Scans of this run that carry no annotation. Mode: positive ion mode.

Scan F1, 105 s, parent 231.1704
(231.1679, 100)
(117.0811, 8)
(185.1690, 8)
(217.1432, 6)
(159.9947, 5)
(195.1138, 5)
(148.9794, 5)
(173.0815, 5)
(183.9532, 5)
(132.1003, 4)
(189.0512, 4)
(187.0973, 4)
(193.0659, 3)
(169.0186, 3)
(229.0993, 3)
(213.0226, 2)

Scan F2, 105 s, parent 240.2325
(240.2359, 100)
(223.2094, 35)
(223.1627, 25)
(194.2070, 18)
(196.1372, 18)
(221.1931, 17)
(233.9210, 17)
(181.0780, 16)
(195.1250, 16)
(165.1681, 16)
(187.1487, 16)
(185.1350, 15)
(198.9834, 15)
(159.9742, 12)
(195.0181, 12)
(185.9736, 12)
(222.1594, 9)
(224.0372, 9)
(199.0054, 8)

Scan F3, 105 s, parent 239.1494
(135.0835, 100)
(131.0272, 84)
(89.0575, 57)
(153.1260, 49)
(203.1697, 39)
(235.0581, 21)

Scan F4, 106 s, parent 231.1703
(231.1665, 100)
(218.9124, 9)
(212.1079, 8)
(186.9649, 8)
(132.1045, 7)
(208.0069, 7)
(185.1611, 6)
(187.0483, 4)
(202.0466, 4)
(213.1798, 1)

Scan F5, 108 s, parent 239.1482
(133.0884, 100)
(115.0753, 68)
(221.1099, 63)
(106.0625, 62)
(143.0995, 58)
(110.1022, 53)
(129.0358, 50)
(109.1001, 17)
(193.0784, 11)

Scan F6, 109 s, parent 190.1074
(144.0987, 100)
(172.0986, 31)
(105.9644, 27)
(145.1064, 23)
(155.9712, 22)
(173.1353, 11)

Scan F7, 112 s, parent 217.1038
(183.0991, 100)
(181.0882, 76)
(200.1286, 72)
(198.1199, 51)
(107.0860, 45)
(175.0729, 41)
(199.0914, 38)
(201.1257, 31)
(131.9702, 30)
(153.1604, 27)
(207.9974, 23)
(199.1631, 22)
(151.0715, 21)
(182.0943, 19)

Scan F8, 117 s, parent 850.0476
(808.0032, 100)
(850.0536, 55)
(809.0048, 22)
(675.9829, 10)
(227.9238, 6)
(228.9146, 5)
(452.9336, 5)
(765.9745, 5)
(563.9694, 5)
(515.9742, 4)
(462.0130, 4)
(561.9596, 4)
(391.9538, 4)
(697.9921, 4)
(635.9635, 4)
(248.9147, 4)
(695.9950, 4)
(299.9303, 4)
(236.9598, 3)
(277.9567, 3)
(451.9743, 3)
(411.9599, 3)

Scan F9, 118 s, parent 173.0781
(173.0779, 100)
(100.0776, 14)
(126.9626, 12)
(168.0351, 8)
(154.0589, 8)

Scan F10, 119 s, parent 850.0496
(808.0024, 100)
(850.0440, 32)
(675.9768, 14)
(809.0140, 14)
(635.9747, 7)
(451.9521, 7)
(543.9550, 7)
(227.9243, 5)
(319.9324, 4)
(583.9714, 4)
(490.8222, 4)
(563.9580, 4)
(391.9297, 4)
(228.9025, 4)
(236.9635, 3)
(317.9348, 3)
(322.9305, 3)
(216.9504, 3)
(655.9678, 3)
(390.9895, 3)
(676.9811, 3)
(210.0729, 3)

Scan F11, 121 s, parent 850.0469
(808.0015, 100)
(850.0494, 29)
(809.0083, 21)
(675.9832, 11)
(635.9756, 6)
(563.9611, 4)
(583.9657, 4)
(523.9755, 4)
(655.9763, 4)
(248.9159, 4)
(543.9498, 4)
(431.9514, 4)
(383.1211, 4)
(451.9637, 3)
(227.9326, 3)
(232.9224, 3)
(323.1709, 3)

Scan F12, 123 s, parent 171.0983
(171.0965, 100)
(75.0449, 22)
(148.0190, 21)
(97.0606, 19)
(130.1223, 13)

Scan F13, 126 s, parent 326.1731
(326.1690, 100)
(324.1423, 16)
(95.0834, 15)
(174.1614, 13)
(111.1187, 13)
(249.1579, 12)
(115.1136, 11)
(285.2863, 11)
(280.1599, 10)
(309.2110, 10)
(267.2696, 10)
(149.0978, 9)
(89.0610, 9)
(265.1522, 9)
(197.0740, 8)
(246.0419, 8)
(314.2038, 8)
(178.1194, 8)
(187.0960, 8)
(248.1141, 7)
(179.1048, 7)
(164.9309, 6)

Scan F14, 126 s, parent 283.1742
(133.0844, 100)
(177.1089, 95)
(243.2340, 38)
(113.0588, 35)
(241.2258, 35)
(153.1248, 33)
(223.0983, 32)
(152.0802, 30)
(140.9710, 29)
(237.1862, 28)
(281.2481, 28)
(265.2453, 28)
(185.1516, 26)
(97.0635, 26)
(177.1599, 26)
(249.1163, 24)
(239.1431, 21)
(125.0954, 20)
(242.2557, 20)
(260.9952, 20)
(167.1014, 18)
(163.1499, 17)

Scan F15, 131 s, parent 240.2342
(181.0472, 100)
(223.1093, 75)
(181.1243, 73)
(149.1415, 60)
(110.0680, 50)
(158.9967, 48)
(221.0885, 48)
(99.1225, 46)
(221.0329, 42)
(95.0848, 39)
(225.1772, 38)

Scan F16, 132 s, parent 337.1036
(337.1078, 100)
(335.1837, 23)
(245.1133, 14)
(321.2247, 14)
(317.1414, 12)
(295.1848, 12)
(162.9673, 12)
(319.1799, 10)
(318.2060, 9)
(120.0664, 9)
(335.2250, 9)
(230.0051, 8)
(272.0093, 8)
(147.0447, 7)
(234.0307, 7)
(335.2457, 6)
(314.1465, 6)
(120.0359, 4)
(207.9134, 3)
(241.0826, 3)

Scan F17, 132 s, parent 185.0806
(185.0828, 100)
(170.0567, 31)
(153.0520, 18)
(154.0618, 12)
(96.9378, 11)
(143.9569, 9)
(152.0355, 8)
(167.1073, 8)
(163.1121, 6)

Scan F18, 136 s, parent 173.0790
(173.0801, 100)
(128.9563, 17)
(150.0199, 14)
(98.9459, 11)

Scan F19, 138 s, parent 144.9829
(144.9813, 100)
(121.9662, 51)
(103.9576, 15)
(131.9587, 14)
(100.0745, 7)
(133.8782, 2)

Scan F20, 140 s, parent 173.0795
(173.0771, 100)
(155.1076, 41)
(157.0918, 28)
(132.1048, 22)
(149.9388, 13)
(150.0155, 12)

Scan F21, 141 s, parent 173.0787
(173.0770, 100)
(75.0450, 18)
(150.0109, 14)
(156.1100, 12)
(130.1231, 11)
(149.9503, 6)
(144.8670, 4)

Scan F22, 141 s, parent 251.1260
(251.1283, 100)
(105.0337, 15)
(235.2344, 12)
(179.1481, 11)
(233.1194, 9)
(205.0508, 9)
(234.1202, 9)
(113.1360, 8)
(245.0975, 8)
(156.0576, 3)
(235.2036, 3)

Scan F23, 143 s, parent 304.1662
(287.0917, 100)
(205.0944, 81)
(267.1223, 72)
(287.1499, 56)
(260.1845, 55)
(169.0820, 54)
(205.0743, 52)
(127.0865, 52)
(302.2159, 52)
(143.1212, 50)
(288.1355, 47)
(188.0689, 46)
(120.0689, 45)
(177.0705, 43)
(189.1209, 41)
(288.0839, 40)
(251.0279, 39)
(265.1101, 39)
(129.1044, 38)
(239.1013, 38)
(206.0902, 37)
(285.1566, 37)

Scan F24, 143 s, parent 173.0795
(173.0781, 100)
(97.0661, 20)
(144.0566, 13)
(150.0088, 11)
(127.1079, 10)
(131.0323, 8)

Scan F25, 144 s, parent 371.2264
(371.2310, 100)
(177.1122, 58)
(133.0861, 38)
(261.1818, 23)
(252.0090, 21)
(270.1824, 19)
(145.1016, 19)
(254.2168, 18)
(159.0759, 17)
(351.2014, 17)
(334.0635, 17)
(259.1918, 16)
(354.0686, 16)
(132.0986, 15)
(175.1224, 15)
(162.0499, 13)
(298.0030, 13)
(314.0107, 13)
(327.2012, 13)
(327.0894, 13)
(351.1597, 12)
(354.1810, 8)

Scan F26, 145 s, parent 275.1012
(202.0855, 100)
(184.0751, 60)
(258.0802, 36)
(186.1133, 26)
(159.0858, 23)
(259.1515, 23)
(223.1280, 20)
(105.0543, 19)
(169.0912, 18)
(229.0934, 18)
(273.1663, 18)
(156.0790, 17)
(221.1161, 15)
(223.0955, 15)
(240.0591, 15)
(241.1393, 14)
(99.0408, 14)
(203.0860, 14)
(169.0617, 13)
(245.0961, 13)
(213.0867, 12)
(257.1419, 12)

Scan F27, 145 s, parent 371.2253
(327.2023, 100)
(133.0814, 88)
(283.1753, 61)
(191.1095, 53)
(369.2542, 48)
(84.0832, 45)
(163.0776, 44)
(177.0865, 41)
(101.0596, 39)
(223.0606, 38)
(239.1435, 38)
(302.1545, 37)
(303.0422, 36)
(198.0867, 35)
(298.2247, 35)
(329.1911, 35)
(204.1096, 34)
(304.1192, 34)
(355.1951, 27)
(177.1190, 25)
(197.1289, 25)
(213.1861, 25)

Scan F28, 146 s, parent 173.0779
(173.0780, 100)
(150.0139, 22)
(136.1086, 18)
(143.0349, 16)
(127.0387, 13)
(156.0691, 13)
(115.0725, 8)
(110.9785, 7)
(128.1067, 4)

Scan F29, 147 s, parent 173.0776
(173.0787, 100)
(132.1055, 15)
(159.0732, 14)
(97.0705, 13)
(108.0857, 11)
(153.0669, 10)
(128.1037, 9)

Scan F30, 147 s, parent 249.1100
(155.1071, 100)
(160.0376, 87)
(195.0964, 77)
(186.9418, 74)
(175.0966, 73)
(107.0511, 71)
(159.0761, 71)
(164.9867, 71)
(221.0480, 63)
(231.1064, 62)
(206.0924, 60)
(233.1156, 51)
(237.0249, 51)
(201.0111, 49)
(233.1801, 31)
(141.0881, 26)
(197.2249, 22)
(221.1145, 20)
(215.9513, 19)

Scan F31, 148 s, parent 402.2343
(385.2046, 100)
(103.0393, 66)
(402.2357, 63)
(386.2121, 15)
(191.0914, 14)
(254.1173, 14)
(341.1853, 13)
(175.1024, 13)
(135.0779, 12)
(201.1304, 11)
(167.0101, 11)
(339.1865, 11)
(235.1188, 11)
(97.0665, 10)
(192.0932, 10)
(178.1178, 10)
(369.2349, 10)
(163.0671, 10)
(134.0927, 9)
(381.1402, 9)
(133.0843, 9)
(207.1245, 9)

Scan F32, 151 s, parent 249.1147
(249.1127, 100)
(172.9778, 18)
(231.1527, 14)
(231.1246, 13)
(161.0560, 12)
(196.9834, 12)
(140.1523, 11)
(193.1285, 10)
(233.0768, 10)
(159.0811, 10)
(177.1249, 10)
(204.0711, 9)
(167.1059, 9)
(197.1352, 9)
(135.1058, 9)
(213.1080, 9)
(129.0540, 8)
(171.0880, 8)
(206.1021, 8)
(207.0429, 8)
(231.0957, 8)
(170.0645, 8)

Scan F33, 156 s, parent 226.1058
(226.1053, 100)
(209.1905, 17)
(208.1503, 15)
(163.0939, 13)
(184.1261, 10)
(149.0980, 10)
(159.0919, 10)
(93.0679, 9)
(161.1367, 9)
(170.0599, 9)
(165.1112, 8)
(209.0814, 8)
(209.1583, 7)
(111.1182, 7)
(123.0830, 7)
(151.1500, 7)
(113.0572, 7)
(166.1312, 7)
(209.1144, 6)
(153.0920, 6)
(171.1146, 5)
(211.0961, 3)

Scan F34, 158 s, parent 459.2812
(133.0867, 100)
(177.1128, 56)
(221.1423, 44)
(443.2040, 39)
(279.1415, 35)
(218.1388, 28)
(265.1651, 23)
(276.1075, 22)
(305.0815, 21)
(134.0455, 21)
(121.0404, 20)
(207.1035, 19)
(222.1430, 19)
(147.0691, 18)
(178.1037, 18)
(440.2453, 18)
(145.0517, 18)
(89.0620, 18)
(213.0471, 17)
(441.2703, 17)
(424.1856, 16)
(397.2291, 16)

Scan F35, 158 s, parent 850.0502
(808.0064, 100)
(850.0457, 37)
(809.0066, 19)
(543.9560, 8)
(675.9818, 8)
(655.9909, 7)
(451.9465, 7)
(348.9779, 6)
(276.0644, 6)
(807.9327, 6)
(256.9681, 5)
(225.9331, 5)
(319.9362, 5)
(339.9533, 5)
(358.9337, 4)
(517.0493, 4)
(569.3210, 4)
(412.9263, 4)
(563.9791, 4)
(300.1175, 4)
(622.4388, 4)
(193.9986, 4)

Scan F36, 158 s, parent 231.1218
(231.1251, 100)
(213.1085, 50)
(175.0975, 31)
(215.1349, 30)
(203.1091, 30)
(173.0115, 29)
(214.1019, 27)
(205.1255, 26)
(101.0600, 24)
(185.1700, 22)
(197.1144, 6)

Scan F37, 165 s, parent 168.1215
(151.0927, 100)
(84.9616, 78)
(111.0078, 73)
(111.0794, 57)
(140.0797, 57)
(123.1149, 47)
(121.1274, 16)

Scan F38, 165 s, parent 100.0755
(100.0754, 100)
(100.1085, 16)

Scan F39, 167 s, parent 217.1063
(217.1091, 100)
(173.0814, 35)
(182.0852, 21)
(189.0827, 17)
(181.1324, 16)
(139.0775, 16)
(157.1070, 13)
(157.0461, 12)
(111.0449, 11)
(110.0717, 9)
(112.9769, 5)

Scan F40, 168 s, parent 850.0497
(808.0051, 100)
(850.0430, 43)
(675.9789, 26)
(563.9567, 13)
(808.9753, 11)
(809.0225, 10)
(677.9902, 10)
(412.2002, 9)
(248.9171, 8)
(431.9454, 8)
(810.0088, 8)
(362.1349, 8)
(635.9738, 8)
(299.9216, 8)
(459.0997, 7)
(536.1197, 6)
(226.0992, 6)
(276.9935, 6)
(472.9460, 6)
(575.1198, 6)
(227.9233, 5)
(327.9760, 5)

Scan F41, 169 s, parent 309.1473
(307.1527, 100)
(291.1599, 77)
(256.1661, 65)
(101.0199, 47)
(249.0996, 42)
(249.1444, 41)
(243.1495, 40)
(291.1345, 40)
(209.1046, 39)
(209.1497, 35)
(261.0920, 35)
(237.0860, 35)
(293.2516, 33)
(107.0820, 32)
(121.0653, 32)
(236.9986, 32)
(219.0869, 31)
(233.0791, 31)
(131.0704, 30)
(275.2043, 29)
(280.0543, 29)
(290.1752, 29)

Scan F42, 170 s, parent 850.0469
(808.0088, 100)
(850.0490, 46)
(655.9797, 14)
(809.0131, 10)
(695.9954, 9)
(411.9450, 8)
(675.9800, 7)
(391.9441, 7)
(481.1436, 6)
(541.9789, 6)
(311.1384, 6)
(351.1442, 6)
(509.1048, 6)
(299.9259, 6)
(441.9971, 6)
(368.2047, 6)
(210.9623, 5)
(368.1112, 5)
(441.1983, 5)
(545.9743, 5)
(431.9543, 5)
(481.2350, 5)

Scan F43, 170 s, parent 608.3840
(608.3924, 100)
(591.3707, 41)
(133.0866, 24)
(431.1782, 23)
(177.1138, 17)
(310.1378, 16)
(87.0441, 14)
(303.0564, 14)
(560.5281, 14)
(429.2432, 14)
(571.2148, 13)
(265.1764, 13)
(208.0701, 12)
(330.2042, 12)
(444.1750, 12)
(592.3774, 12)
(204.1363, 12)
(295.1586, 12)
(349.1679, 11)
(89.0611, 11)
(589.3323, 11)
(443.1708, 10)

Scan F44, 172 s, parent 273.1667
(273.1704, 100)
(177.1151, 18)
(89.0550, 13)
(133.0842, 11)
(255.1985, 10)
(230.1402, 8)
(255.1714, 7)
(103.0770, 7)
(271.2705, 7)
(251.9967, 7)
(191.1126, 5)
(217.9726, 4)
(256.2219, 4)
(195.0976, 3)

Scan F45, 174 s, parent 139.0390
(139.0373, 100)
(121.0267, 70)
(122.0310, 11)
(113.9623, 6)

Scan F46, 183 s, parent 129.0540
(129.0497, 100)
(128.0923, 12)
(129.4575, 11)
(128.4601, 5)

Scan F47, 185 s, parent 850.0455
(808.0012, 100)
(850.0449, 49)
(676.0146, 12)
(810.0114, 9)
(563.9705, 8)
(675.9711, 8)
(299.9283, 7)
(603.2169, 6)
(543.9701, 6)
(809.0312, 6)
(378.1156, 5)
(809.0737, 5)
(345.0743, 5)
(627.4330, 5)
(307.9724, 4)
(343.1236, 4)
(676.9859, 4)
(523.9628, 4)
(315.1511, 4)
(548.9621, 4)
(808.9982, 4)
(385.0684, 4)

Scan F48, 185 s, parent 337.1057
(337.1009, 100)
(245.1423, 43)
(219.0171, 18)
(203.0792, 16)
(335.1833, 16)
(302.1755, 16)
(167.0703, 14)
(169.0865, 13)
(319.1601, 13)
(185.0764, 12)
(278.1497, 11)
(319.1187, 11)
(122.0249, 11)
(320.1773, 10)
(101.0552, 10)
(221.1530, 10)
(291.0992, 9)
(335.1527, 9)
(333.9262, 8)
(168.0737, 8)
(133.0981, 5)
(144.8957, 3)

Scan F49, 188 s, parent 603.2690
(167.0717, 100)
(415.1847, 56)
(181.0511, 48)
(240.1474, 45)
(413.2732, 43)
(291.1173, 40)
(175.1188, 39)
(369.0607, 39)
(311.1287, 38)
(550.3766, 38)
(315.1513, 36)
(217.8970, 35)
(245.0804, 35)
(185.0807, 34)
(347.1174, 34)
(396.2188, 32)
(391.2076, 31)
(225.1539, 30)
(395.2042, 30)
(557.1843, 30)
(255.0782, 29)
(309.1741, 29)

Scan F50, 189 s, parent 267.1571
(267.1560, 100)
(249.1441, 60)
(249.1060, 35)
(219.1172, 23)
(99.0454, 21)
(164.0832, 19)
(264.0981, 17)
(253.1660, 17)
(251.1156, 16)
(209.1142, 15)
(213.0928, 15)
(166.0949, 14)
(139.0742, 13)
(250.1165, 12)
(263.0572, 12)
(226.0123, 9)
(216.0730, 8)
(231.1688, 6)
(105.8760, 4)
(209.9845, 3)

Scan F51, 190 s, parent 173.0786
(173.0782, 100)
(126.0870, 11)
(149.9408, 7)
(150.8988, 5)

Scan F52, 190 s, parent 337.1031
(337.1079, 100)
(275.1491, 18)
(196.0977, 18)
(275.1181, 15)
(89.0626, 14)
(139.0787, 13)
(335.1344, 13)
(167.1031, 11)
(289.1598, 11)
(291.1568, 11)
(288.1582, 11)
(313.1326, 10)
(335.1754, 10)
(320.2091, 10)
(133.0857, 10)
(251.1580, 10)
(203.1349, 10)
(219.1386, 9)
(335.2515, 8)
(107.0683, 8)
(276.1276, 7)
(317.1638, 5)

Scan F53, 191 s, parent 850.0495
(807.9997, 100)
(850.0452, 36)
(675.9841, 17)
(197.0820, 9)
(176.9901, 8)
(677.9764, 6)
(809.0040, 6)
(451.9401, 6)
(810.0128, 6)
(319.9254, 6)
(226.9926, 5)
(432.9581, 5)
(471.9650, 5)
(495.9475, 5)
(594.2734, 5)
(444.2350, 5)
(248.9127, 5)
(391.9922, 5)
(355.2053, 4)
(389.1748, 4)
(829.3109, 4)
(468.9744, 4)

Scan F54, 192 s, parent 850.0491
(808.0038, 100)
(850.0506, 51)
(675.9795, 21)
(299.9332, 12)
(809.0037, 10)
(810.0120, 10)
(471.9575, 7)
(203.0378, 6)
(228.9156, 5)
(169.0903, 5)
(328.9727, 5)
(581.9674, 5)
(242.1252, 5)
(453.2846, 5)
(613.3869, 4)
(227.0978, 4)
(193.9449, 4)
(391.1411, 4)
(216.9520, 4)
(389.9919, 4)
(251.1303, 4)
(234.9886, 4)

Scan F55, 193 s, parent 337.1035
(337.1039, 100)
(335.1809, 19)
(101.0602, 7)
(145.0865, 7)
(113.0955, 6)
(115.0763, 6)
(321.1722, 6)
(233.1181, 6)
(138.0550, 6)
(221.1175, 6)
(275.1601, 6)
(172.0962, 5)
(173.0766, 5)
(118.0448, 5)
(335.1411, 5)
(235.1366, 5)
(263.0676, 5)
(335.3322, 5)
(311.1842, 5)
(243.0448, 5)
(174.0837, 4)
(293.1632, 4)

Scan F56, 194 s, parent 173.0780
(173.0797, 100)
(156.1036, 17)
(89.0588, 12)
(150.0148, 11)
(111.9766, 8)
(148.9803, 7)

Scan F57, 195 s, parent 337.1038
(337.1039, 100)
(173.0784, 23)
(335.1890, 18)
(101.0615, 17)
(319.2829, 14)
(133.1033, 14)
(275.0874, 13)
(277.1409, 12)
(209.0498, 11)
(301.1989, 11)
(335.1426, 11)
(145.0885, 10)
(335.0244, 9)
(321.2749, 9)
(237.1850, 9)
(302.1744, 9)
(273.1576, 8)
(301.1700, 8)
(175.0780, 8)
(279.9938, 8)
(335.2410, 8)
(166.0833, 7)

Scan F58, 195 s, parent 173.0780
(173.0777, 100)
(151.9319, 13)
(106.0392, 12)
(150.0117, 11)
(157.1186, 10)

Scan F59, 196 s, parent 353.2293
(353.2279, 100)
(351.2125, 25)
(299.1253, 13)
(220.0749, 13)
(129.1047, 12)
(293.1747, 11)
(335.2216, 10)
(261.0465, 10)
(335.1851, 10)
(315.2000, 9)
(305.1372, 9)
(120.0797, 8)
(201.1141, 8)
(225.0007, 7)
(267.0547, 7)
(330.1969, 7)
(336.2257, 7)
(183.1016, 6)
(294.1212, 6)
(333.2004, 6)
(351.1327, 5)
(348.1862, 5)

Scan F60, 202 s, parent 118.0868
(118.0880, 100)
(76.0363, 11)

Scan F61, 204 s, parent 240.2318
(240.2297, 100)
(85.1006, 19)
(223.1317, 17)
(149.0985, 15)
(100.0877, 14)
(223.2057, 13)
(123.0793, 12)
(153.0922, 11)
(188.9866, 9)
(180.1368, 8)

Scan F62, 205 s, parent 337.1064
(337.1079, 100)
(335.1824, 23)
(213.1159, 10)
(127.0916, 7)
(98.9774, 7)
(84.0798, 6)
(279.2014, 6)
(319.2887, 6)
(331.2085, 6)
(119.0846, 5)
(151.0983, 5)
(183.0958, 5)
(136.0772, 5)
(188.0679, 5)
(155.1115, 5)
(303.2193, 5)
(291.2665, 5)
(293.0911, 5)
(111.0425, 4)
(335.0295, 4)
(319.1861, 3)
(207.9804, 3)

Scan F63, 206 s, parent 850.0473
(807.9962, 100)
(850.0565, 52)
(808.9880, 27)
(676.9789, 14)
(675.9925, 14)
(227.9295, 8)
(543.9778, 8)
(501.0013, 7)
(225.9283, 7)
(599.5219, 6)
(212.1049, 6)
(428.1541, 6)
(171.9934, 6)
(656.0229, 6)
(561.1854, 5)
(424.1011, 5)
(474.9327, 5)
(196.9780, 5)
(257.1477, 5)
(154.9983, 5)
(307.0953, 5)
(153.0779, 5)

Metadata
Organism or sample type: Homo sapiens
Acquired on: maXis
Study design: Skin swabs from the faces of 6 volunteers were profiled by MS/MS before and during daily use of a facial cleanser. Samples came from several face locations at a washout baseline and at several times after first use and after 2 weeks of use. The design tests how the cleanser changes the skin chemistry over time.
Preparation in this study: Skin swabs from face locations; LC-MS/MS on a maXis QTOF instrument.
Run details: time: day 14, 84 hours after use; treatment: Colgate facial cleanser; material: facial skin swab
Title: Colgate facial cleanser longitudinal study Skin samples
